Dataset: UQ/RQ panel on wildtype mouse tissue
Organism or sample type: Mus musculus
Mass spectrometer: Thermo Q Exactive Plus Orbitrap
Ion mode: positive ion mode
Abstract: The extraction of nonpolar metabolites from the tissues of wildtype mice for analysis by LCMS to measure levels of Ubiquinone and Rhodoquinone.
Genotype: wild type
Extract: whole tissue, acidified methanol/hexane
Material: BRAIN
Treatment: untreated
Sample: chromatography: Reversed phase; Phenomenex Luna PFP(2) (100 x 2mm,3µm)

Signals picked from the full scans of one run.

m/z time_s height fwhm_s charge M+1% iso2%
811.533 590 3.2e4 1 - - -
695.503 590 2.9e4 2 - - -
804.446 590 6.4e4 2 - - -
850.475 590 4.3e4 3 - - -
861.438 590 4.2e4 4 - - -
853.440 590 3.6e4 3 - - -
796.023 590 2.5e4 1 - - -
663.460 590 4.9e4 1 - - -
886.460 590 4.8e4 1 - - -
775.398 590 2.9e4 6 - - -
840.995 590 2.3e4 1 - - -
988.461 590 4.6e4 4 - - -
886.542 590 4.6e4 1 - - -
982.295 590 3.5e4 5 - - -
993.393 590 4.8e4 10 - - -
876.388 590 4.7e4 5 - - -
624.203 590 2.6e4 7 - - -
806.980 590 2.5e4 1 - - -
946.317 590 5.1e4 4 - - -
926.438 590 4.2e4 5 1 82 -
785.580 590 3.2e4 2 - - -
807.996 590 2.4e4 2 - - -
792.668 590 6.2e4 10 - - -
796.015 590 3.1e4 4 - - -
817.567 591 9.1e4 1 - - -
631.555 591 5.7e4 11 - - -
796.992 591 5.4e4 4 - - -
811.528 591 3.8e4 3 - - -
934.426 591 6.8e4 8 1 65 -
937.446 591 4.5e4 1 - - -
902.422 591 3.0e4 5 - - -
879.413 591 2.8e4 1 - - -
854.957 591 2.3e4 1 - - -
986.451 591 6.1e4 8 - - -
872.478 591 5.9e4 10 - - -
630.622 591 3.2e4 10 - - -
835.550 591 3.2e4 1 - - -
947.545 591 3.1e4 5 - - -
980.298 591 3.1e4 2 - - -
819.441 591 9.4e4 9 - - -
